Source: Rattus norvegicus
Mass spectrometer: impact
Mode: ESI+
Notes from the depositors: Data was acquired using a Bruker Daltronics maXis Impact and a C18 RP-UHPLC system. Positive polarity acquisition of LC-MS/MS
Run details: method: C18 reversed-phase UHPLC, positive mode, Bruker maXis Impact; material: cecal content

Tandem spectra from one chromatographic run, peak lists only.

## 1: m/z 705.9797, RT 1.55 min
602.020, 22; 644.011, 100; 645.017, 15; 685.976, 6; 705.981, 37

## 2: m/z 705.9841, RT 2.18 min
582.012, 7; 602.020, 21; 622.039, 8; 644.010, 100; 645.013, 15; 685.968, 10; 705.977, 37

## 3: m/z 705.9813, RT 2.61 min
602.023, 17; 603.034, 4; 643.933, 4; 644.011, 100; 645.015, 13; 705.979, 32

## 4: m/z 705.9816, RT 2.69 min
602.021, 20; 603.035, 5; 643.918, 4; 644.012, 100; 645.012, 17; 705.981, 29

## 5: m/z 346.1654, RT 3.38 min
84.083, 12; 102.056, 8; 110.072, 10; 129.103, 8; 156.080, 7; 167.084, 4; 168.081, 13; 180.080, 6; 184.078, 11; 185.083, 14; 186.090, 25; 231.111, 5; 246.113, 18; 257.071, 5; 284.129, 33; 285.091, 5; 285.138, 100; 286.142, 31; 346.166, 79

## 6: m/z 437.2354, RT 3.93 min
84.081, 5; 99.058, 3; 102.054, 3; 110.074, 3; 120.082, 4; 130.066, 5; 136.078, 11; 156.078, 7; 159.091, 8; 200.099, 3; 205.103, 3; 226.076, 3; 272.073, 4; 296.171, 4; 301.070, 4; 435.224, 6; 437.235, 100

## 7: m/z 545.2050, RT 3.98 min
86.098, 2; 120.083, 2; 130.090, 2; 156.077, 1; 226.030, 1; 264.123, 2; 265.099, 2; 267.121, 100; 268.123, 14; 269.135, 4; 299.059, 2; 301.074, 90; 302.077, 13; 303.073, 5; 319.099, 1; 543.245, 1

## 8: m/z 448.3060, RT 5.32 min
107.086, 3; 110.068, 3; 137.044, 4; 145.102, 3; 151.109, 2; 159.118, 3; 173.098, 5; 180.102, 3; 195.121, 2; 199.149, 3; 213.166, 3; 227.180, 3; 239.179, 4; 251.179, 3; 269.188, 3; 411.292, 3; 429.296, 3; 430.298, 3; 445.256, 3; 446.275, 3; 446.320, 3; 448.305, 100

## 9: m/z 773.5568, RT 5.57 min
135.118, 2; 149.134, 2; 159.117, 3; 161.133, 7; 173.132, 2; 175.149, 3; 193.122, 10; 247.172, 4; 255.211, 14; 256.216, 2; 311.237, 8; 312.242, 2; 329.248, 100; 330.252, 24; 331.252, 3; 337.252, 4; 347.261, 12; 348.264, 3; 355.264, 29; 356.266, 9; 373.275, 16; 374.278, 6

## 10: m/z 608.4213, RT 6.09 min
135.118, 13; 149.131, 6; 161.132, 15; 189.164, 6; 195.139, 7; 207.135, 6; 209.154, 5; 215.182, 5; 355.265, 9; 357.279, 100; 358.283, 27; 359.283, 6; 413.240, 13; 415.283, 5; 431.246, 30; 432.251, 13; 447.238, 7; 449.260, 62; 450.265, 19; 465.254, 15; 466.258, 5; 467.266, 11

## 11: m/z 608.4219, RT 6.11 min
135.118, 13; 159.116, 6; 161.133, 9; 193.124, 6; 201.165, 10; 207.141, 6; 247.170, 6; 355.265, 16; 357.280, 100; 358.281, 24; 373.273, 14; 413.236, 11; 413.275, 6; 429.233, 11; 431.251, 15; 447.243, 60; 448.244, 21; 449.258, 56; 450.265, 11; 465.252, 17; 467.265, 8; 605.381, 7

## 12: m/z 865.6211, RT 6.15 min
161.134, 6; 177.165, 19; 339.269, 5; 355.266, 4; 357.280, 100; 358.283, 27; 359.286, 4; 373.274, 8; 391.289, 6; 409.310, 9; 427.322, 15; 428.326, 4; 437.307, 6; 447.244, 13; 448.248, 4; 449.258, 4; 455.316, 37; 456.320, 12; 457.326, 4; 473.327, 35; 474.331, 12; 475.334, 4

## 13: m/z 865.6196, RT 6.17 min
161.133, 6; 175.150, 4; 177.164, 22; 178.169, 4; 189.165, 4; 203.180, 4; 221.153, 3; 275.202, 4; 339.270, 5; 357.280, 100; 358.284, 27; 359.286, 3; 391.293, 3; 409.309, 7; 427.322, 9; 437.305, 7; 447.242, 6; 449.257, 9; 455.315, 32; 456.319, 9; 473.326, 28; 474.327, 6

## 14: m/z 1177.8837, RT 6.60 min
339.269, 5; 340.272, 1; 357.280, 100; 358.283, 25; 359.286, 3; 375.290, 19; 376.294, 5; 393.301, 2; 767.583, 3; 768.586, 1; 785.594, 15; 786.597, 8; 787.601, 2

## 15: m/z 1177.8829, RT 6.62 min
339.269, 5; 340.273, 1; 357.280, 100; 358.283, 26; 359.286, 3; 375.290, 17; 376.293, 5; 393.301, 2; 767.582, 2; 768.586, 1; 785.594, 12; 786.597, 7; 787.600, 2

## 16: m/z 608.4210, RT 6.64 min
149.132, 3; 163.150, 3; 167.109, 3; 195.138, 4; 215.180, 4; 261.185, 3; 275.200, 4; 339.271, 5; 357.279, 100; 358.283, 30; 403.269, 3; 412.274, 4; 413.237, 4; 429.232, 3; 431.249, 17; 432.249, 4; 447.241, 11; 449.258, 42; 450.264, 10; 465.252, 5; 467.268, 21; 468.275, 6

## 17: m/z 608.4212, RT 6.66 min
149.133, 3; 195.139, 3; 215.183, 3; 221.154, 3; 243.212, 3; 247.169, 3; 339.268, 3; 357.279, 100; 358.284, 24; 359.287, 3; 394.266, 4; 403.270, 3; 412.276, 4; 413.237, 4; 429.231, 3; 431.246, 16; 432.251, 3; 447.244, 5; 449.256, 34; 450.262, 13; 467.269, 21; 468.272, 5

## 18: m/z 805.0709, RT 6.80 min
357.280, 19; 358.284, 5; 403.269, 1; 413.266, 8; 414.272, 2; 415.282, 100; 416.286, 21; 417.289, 3; 421.280, 1; 433.293, 18; 434.296, 4; 449.260, 1; 599.416, 1; 608.421, 5; 608.925, 4; 609.428, 2

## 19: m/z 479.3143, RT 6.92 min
104.107, 3; 135.118, 3; 184.074, 4; 449.259, 4; 477.301, 6; 479.314, 100

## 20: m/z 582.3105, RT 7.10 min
323.122, 5; 487.311, 9; 495.283, 13; 496.279, 10; 513.289, 46; 514.292, 15; 515.306, 10; 531.300, 76; 532.308, 29; 533.311, 9; 541.288, 8; 549.309, 86; 550.315, 30; 551.319, 6; 558.015, 8; 559.297, 100; 560.304, 26; 561.304, 17; 577.302, 11; 578.314, 7; 579.313, 10

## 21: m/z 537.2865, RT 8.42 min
133.089, 15; 142.028, 9; 282.280, 8; 283.287, 5; 437.270, 11; 509.293, 33; 510.292, 13; 522.269, 6; 537.288, 100

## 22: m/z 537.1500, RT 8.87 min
73.049, 2; 223.064, 9; 225.042, 7; 282.281, 3; 285.011, 13; 287.008, 3; 299.065, 7; 355.071, 11; 356.069, 5; 357.067, 3; 371.101, 3; 435.258, 3; 448.257, 2; 449.239, 2; 463.290, 2; 497.281, 5; 498.284, 2; 507.280, 5; 508.246, 2; 509.284, 2; 535.085, 2; 535.270, 100

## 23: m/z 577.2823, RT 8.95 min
504.254, 3; 577.281, 100

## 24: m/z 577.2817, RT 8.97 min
355.272, 5; 504.249, 4; 577.281, 100

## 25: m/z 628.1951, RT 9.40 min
73.049, 9; 167.055, 8; 223.064, 61; 224.066, 13; 225.044, 24; 267.001, 7; 281.052, 10; 285.010, 35; 286.010, 12; 297.083, 10; 299.062, 52; 300.062, 14; 301.060, 7; 355.070, 100; 356.071, 33; 357.069, 16; 359.028, 24; 360.029, 9; 371.101, 22; 372.104, 7; 373.087, 7; 429.090, 10

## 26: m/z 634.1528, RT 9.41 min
167.056, 16; 223.064, 49; 224.063, 52; 225.063, 68; 227.047, 16; 285.010, 32; 286.012, 22; 287.008, 43; 288.011, 17; 299.063, 31; 300.062, 44; 301.058, 51; 302.063, 30; 355.070, 39; 356.071, 70; 357.068, 78; 358.072, 85; 359.066, 37; 361.029, 35; 362.030, 26; 432.089, 19; 634.151, 100

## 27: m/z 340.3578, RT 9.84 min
88.077, 13; 340.358, 100

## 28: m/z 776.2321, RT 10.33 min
73.048, 11; 167.057, 12; 223.066, 44; 225.044, 13; 281.051, 12; 285.011, 23; 286.014, 8; 297.082, 17; 299.062, 56; 300.065, 13; 301.061, 11; 341.018, 10; 355.071, 100; 356.070, 46; 357.069, 21; 359.029, 47; 360.027, 11; 371.101, 41; 372.103, 13; 373.088, 11; 429.088, 28; 430.091, 8

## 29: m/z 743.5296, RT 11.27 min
87.044, 47; 117.093, 75; 157.107, 67; 158.964, 60; 186.127, 64; 313.199, 64; 380.749, 50; 389.253, 62; 438.289, 100; 438.792, 45; 447.301, 54; 467.308, 97; 496.336, 74; 497.333, 45; 525.345, 49; 554.362, 45; 621.420, 70; 679.456, 70; 741.503, 54; 741.836, 49

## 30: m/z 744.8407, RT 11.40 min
117.093, 16; 175.134, 11; 243.941, 7; 380.245, 10; 389.253, 13; 409.267, 15; 409.778, 11; 438.288, 20; 438.793, 10; 467.309, 8; 467.805, 8; 496.331, 8; 525.356, 7; 525.862, 9; 554.368, 14; 563.375, 9; 679.461, 15; 737.516, 9; 743.007, 9; 744.847, 100

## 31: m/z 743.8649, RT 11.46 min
87.046, 56; 115.077, 49; 117.090, 100; 158.967, 68; 175.135, 58; 226.952, 65; 409.264, 48; 409.767, 48; 447.292, 84; 467.316, 70; 496.333, 79; 505.334, 75; 525.350, 86; 525.857, 54; 583.400, 61; 679.459, 82; 741.508, 68
